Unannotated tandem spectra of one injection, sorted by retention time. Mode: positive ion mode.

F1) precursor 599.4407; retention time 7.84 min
123.0448/0.07 151.1113/0.08 163.1130/0.09 220.9427/0.08 300.9074/0.09 319.1966/0.90 320.1980/0.11 321.1282/0.07 325.2176/0.10 329.1089/0.07 337.2085/1.00 338.2076/0.13 341.2056/0.08 355.2207/0.19 393.1941/0.07 417.3180/0.10 478.3248/0.08 494.7863/0.09

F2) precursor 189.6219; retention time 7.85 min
97.9970/0.31 108.9079/0.22 110.9738/0.28 121.1032/0.56 125.0196/0.26 134.1022/0.33 135.0953/0.55 140.0105/0.50 149.1211/1.00 150.1319/0.46 155.1105/0.26 171.0356/0.39 175.0305/0.40 178.9224/0.49

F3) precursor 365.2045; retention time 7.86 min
110.0741/0.18 136.9286/0.20 138.0511/0.23 188.9241/0.20 192.9611/0.24 216.8968/0.24 221.9230/0.26 225.1424/0.23 244.9182/0.18 253.1306/0.18 274.2820/0.25 306.1569/0.22 319.2025/0.38 320.1945/0.29 321.1140/0.20 321.1960/0.20 337.2076/1.00 355.2331/0.18

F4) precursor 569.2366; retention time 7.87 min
146.0005/0.08 154.1280/0.08 176.9923/0.14 220.9368/0.08 227.9612/0.07 231.0849/0.07 261.0376/0.08 268.0585/0.08 273.1789/0.10 353.2756/0.08 420.7849/0.09 500.3666/0.07 507.3275/0.08 525.3641/0.07 526.3347/0.11 527.3469/0.11 536.1905/0.08 569.2388/1.00

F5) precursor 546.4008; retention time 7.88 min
104.1082/0.24 114.0686/0.35 119.0867/1.00 140.1401/0.26 162.9148/0.26 193.1381/0.35 207.9932/0.24 222.2195/0.26 270.9205/0.26 300.1829/0.26 312.1511/0.30 357.2205/0.32 370.2248/0.26 372.9255/0.32 374.3792/0.56 375.3822/0.35 528.3803/0.32 544.3644/0.26

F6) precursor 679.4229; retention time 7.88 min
123.0117/0.21 147.0943/0.20 150.1305/1.00 151.1389/0.24 184.0737/0.32 288.9322/0.24 325.2212/0.19 333.1650/0.26 366.8741/0.22 379.2852/0.22 484.8585/0.22 501.3643/0.25 559.8096/0.37 582.7985/0.21 617.1179/0.21 619.3199/0.21 676.2295/0.22 679.4304/0.53

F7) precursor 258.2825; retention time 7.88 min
95.0892/0.40 107.0899/0.41 131.0043/0.58 160.9243/0.35 164.9712/0.33 170.9133/0.41 177.1326/0.34 194.9151/0.41 198.9164/0.39 200.9234/1.00 216.9261/0.72 218.9492/0.36 223.9406/0.34 234.9398/0.40 236.9515/0.42 237.9543/0.32 240.9570/0.61 254.9586/0.52

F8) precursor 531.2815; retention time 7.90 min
103.0549/0.06 111.0472/0.06 117.0703/0.06 119.0868/1.00 120.0903/0.14 132.9845/0.07 133.0667/0.16 134.0722/0.08 136.0892/0.06 157.1072/0.11 159.1192/0.06 263.1327/0.22 289.1081/0.06 347.1861/0.07 362.4200/0.05 371.6660/0.06 426.8281/0.06 529.3735/0.08

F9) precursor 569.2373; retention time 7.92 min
104.1062/0.09 145.9981/0.08 253.1147/0.08 261.0248/0.08 292.9071/0.07 302.2034/0.10 313.2244/0.11 357.2311/0.07 362.1132/0.07 366.0511/0.08 390.8544/0.07 449.7881/0.08 492.8051/0.07 510.7885/0.06 525.3306/0.09 531.8444/0.08 552.7874/0.07 569.2355/1.00

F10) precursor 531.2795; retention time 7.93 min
104.0635/0.19 115.0527/0.19 118.0737/0.22 119.0862/1.00 120.0895/0.27 125.0219/0.27 135.0668/0.21 144.9468/0.16 147.0823/0.21 177.0929/0.20 222.0594/0.19 263.1342/0.19 458.8404/0.16 476.8764/0.19 480.2985/0.18 486.0248/0.23 528.3849/0.20 529.3689/0.27

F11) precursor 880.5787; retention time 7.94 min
138.1376/0.03 184.0674/0.03 350.3080/0.03 390.8220/0.05 418.8032/0.03 505.0474/0.04 553.2639/1.00 554.2679/0.37 555.2682/0.11 557.3073/0.03 569.2401/0.03 609.8373/0.03 623.8202/0.03 741.7524/0.03 752.5887/0.03 772.6928/0.03 808.6059/0.03 810.5988/0.03

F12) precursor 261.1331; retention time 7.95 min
95.0854/0.51 117.0616/0.51 130.9998/0.53 152.9581/0.48 166.9325/0.69 178.1565/0.63 189.9705/0.41 191.9451/0.44 202.9256/0.43 214.9666/0.61 218.9475/0.45 219.9262/0.48 234.9339/0.41 236.9500/0.50 238.9578/1.00 250.8748/0.54 254.9608/0.71 256.9477/0.60

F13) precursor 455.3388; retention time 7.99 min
95.0834/0.16 147.1161/0.15 179.0342/0.13 204.9264/0.14 241.9775/0.16 259.9840/0.17 302.8853/0.14 313.2091/0.13 314.2079/0.14 322.8424/0.12 331.2224/0.18 357.2292/0.20 371.1680/0.13 385.2707/0.14 397.2455/0.15 399.3586/0.14 444.0033/0.14 455.3404/1.00

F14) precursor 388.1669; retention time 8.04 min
131.0864/0.16 133.1063/0.19 147.1167/1.00 149.0220/0.17 149.1192/0.14 161.1348/0.34 166.0568/0.17 167.0020/0.16 189.1704/0.15 254.9132/0.17 285.1524/0.14 295.1929/0.20 313.8658/0.15 345.2125/0.49 346.2172/0.18 363.2256/0.16 365.1531/0.15 374.1564/0.18

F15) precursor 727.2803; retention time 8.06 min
137.0591/0.20 280.2802/0.19 337.2819/0.36 339.2903/0.32 393.2967/0.17 418.9010/0.21 450.3159/0.18 525.7942/0.17 544.7964/0.19 582.7841/0.21 588.2788/0.18 617.3503/0.19 652.6936/0.19 659.2972/1.00 660.2921/0.28 669.3484/0.17 700.4824/0.19 724.0591/0.18

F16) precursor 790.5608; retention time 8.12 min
104.1143/0.16 184.0741/1.00 185.0894/0.15 228.0153/0.14 339.2994/0.12 370.8799/0.12 396.1673/0.12 459.2583/0.14 558.8134/0.12 562.3174/0.12 605.5630/0.36 606.5640/0.16 644.0207/0.12 656.8134/0.13 699.6820/0.13 721.6512/0.12 734.5112/0.12 788.5197/0.11

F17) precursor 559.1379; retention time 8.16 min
103.0590/0.09 220.9298/0.11 223.1461/0.09 239.2362/0.09 301.2140/0.28 306.9060/0.12 321.1996/0.10 349.1766/0.11 375.1541/0.09 376.8587/0.11 393.2177/0.11 400.7916/0.11 442.4865/0.09 475.1483/0.11 490.3694/0.09 512.2784/0.09 520.3822/0.10 559.1334/1.00

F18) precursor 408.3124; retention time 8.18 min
124.9967/0.73 140.1495/0.52 164.1033/0.39 184.0749/0.44 185.0825/0.45 221.1735/0.72 250.1805/0.90 265.2669/0.40 296.2067/0.43 313.2042/0.43 315.2507/0.49 331.2255/0.69 333.2507/1.00 333.2776/0.42 336.2088/0.40 339.2298/0.41 343.2517/0.47 350.0436/0.49

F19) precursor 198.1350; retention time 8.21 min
97.9891/0.26 120.9521/0.23 127.1516/0.40 134.9401/0.35 138.9539/0.43 140.9635/0.26 141.9387/0.40 142.9982/0.37 149.0584/0.55 152.9566/0.31 156.9633/1.00 158.9737/0.43 173.1346/0.33 174.9764/0.64 177.1300/0.24 177.9600/0.26 194.9067/0.37

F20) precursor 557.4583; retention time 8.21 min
136.0080/0.11 158.9586/0.11 162.9478/0.12 220.9397/0.11 229.1045/0.12 301.2134/1.00 304.1093/0.10 307.2059/0.11 326.7807/0.16 350.2447/0.12 384.8763/0.14 415.2147/0.13 417.3238/0.12 426.3253/0.14 426.8240/0.11 427.3299/0.14 436.7656/0.11 554.2623/0.13

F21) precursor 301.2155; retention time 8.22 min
115.0719/0.39 123.0801/0.49 144.9108/0.32 172.8938/0.35 178.0423/0.41 186.9243/0.43 194.9151/0.38 212.9289/0.64 234.9339/0.38 248.9431/1.00 283.2802/0.10 288.1648/0.20

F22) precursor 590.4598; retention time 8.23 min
104.1086/0.67 184.0734/0.33 193.1990/0.26 205.2029/0.28 239.2362/0.25 240.0928/0.23 262.9221/0.52 282.2829/0.25 295.1950/0.23 313.2138/0.24 323.2287/0.26 332.0421/0.23 338.3945/0.32 341.2488/0.24 343.2222/0.27 426.3348/0.32 447.3013/0.28 590.4628/1.00

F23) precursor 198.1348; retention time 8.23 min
102.0513/0.14 112.9342/0.16 132.0223/0.07 138.9501/0.23 140.9564/0.18 156.9660/0.45 157.1496/0.17 158.9762/0.27 174.9726/1.00 175.9744/0.18 176.9782/0.52 179.9670/0.30 194.9818/0.23

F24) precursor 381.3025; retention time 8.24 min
107.9691/0.49 112.0287/1.00 112.9914/0.56 116.0368/0.67 131.0017/0.98 136.0010/0.47 165.9876/0.57 198.9732/0.45 210.1588/0.62 225.0529/0.60 226.0182/0.55 278.9058/0.58 295.1945/0.88 313.2082/0.69 315.9601/0.45 323.2329/0.66 331.2199/0.80 341.2378/0.57

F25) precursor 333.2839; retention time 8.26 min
105.0872/0.35 109.1041/0.50 112.9935/0.34 117.0660/0.33 119.0858/0.32 120.0891/0.34 121.1033/1.00 123.1199/0.40 132.0909/0.37 135.1198/0.86 137.1010/0.37 145.1049/0.32 147.1161/0.30 149.0098/0.34 149.0292/0.37 167.1126/0.39 183.1613/0.34 191.1931/0.46

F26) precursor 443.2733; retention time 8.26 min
177.0065/0.13 223.0659/0.10 251.1523/0.11 267.2641/0.12 295.9635/0.10 300.8832/0.12 317.1569/0.10 321.2138/0.10 323.2287/1.00 324.2315/0.19 325.2427/0.19 341.2406/1.00 342.2487/0.16 359.2514/0.85 360.1693/0.11 360.2537/0.16 363.2573/0.16 377.2574/0.10

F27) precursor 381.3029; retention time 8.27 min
88.0143/0.49 103.0266/0.46 112.0286/0.88 112.9956/0.63 114.0282/0.43 115.0250/0.50 131.0053/0.90 149.0123/0.74 223.0549/0.62 224.0574/0.43 321.2174/0.59 324.2347/0.40 341.2431/1.00 342.2455/0.90 356.9020/0.40 359.2501/0.60 360.2477/0.54 361.2415/0.60

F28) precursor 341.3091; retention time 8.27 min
105.0322/0.37 109.1012/0.44 110.1054/0.36 113.0972/0.45 131.1092/0.31 137.1313/0.38 180.9593/0.42 209.0869/0.33 211.0917/0.34 241.1084/0.31 242.9320/0.36 245.1238/0.48 269.1447/0.31 302.1377/0.41 321.2145/0.87 323.2330/0.99 339.1784/0.36 339.2264/1.00

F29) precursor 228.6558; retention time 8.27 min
93.0701/0.44 95.0873/0.60 96.0894/0.54 109.1082/0.47 130.9996/1.00 132.9248/0.59 137.0498/0.59 146.0438/0.49 148.0982/0.68 149.0150/0.68 156.0538/0.46 164.9227/0.41 189.1895/0.60 194.9095/0.50 197.1079/0.40 198.1179/0.45 204.9777/0.36 226.8838/0.47

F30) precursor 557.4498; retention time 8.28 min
196.1033/0.13 245.1662/0.21 283.1663/0.10 341.2424/0.11 348.8977/0.10 360.2486/0.11 372.2302/0.09 378.2936/1.00 378.7953/0.81 378.9761/0.09 379.0575/0.09 381.2810/0.09 381.3101/0.09 385.7670/0.11 398.8057/0.10 417.7856/0.10 418.3187/0.10 437.1816/0.13

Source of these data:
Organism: Homo sapiens
MS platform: maXis
Preparation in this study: Sputum extracted sequentially with ethyl acetate then methanol, dried and redissolved in methanol. Bruker maXis qTOF, water/acetonitrile gradient with 0.1% formic acid, 840 s run, positive ion data-dependent MS/MS.
Extract: ethyl acetate then methanol
Clinical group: cystic fibrosis
Method: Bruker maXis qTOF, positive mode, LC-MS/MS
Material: sputum
Dataset: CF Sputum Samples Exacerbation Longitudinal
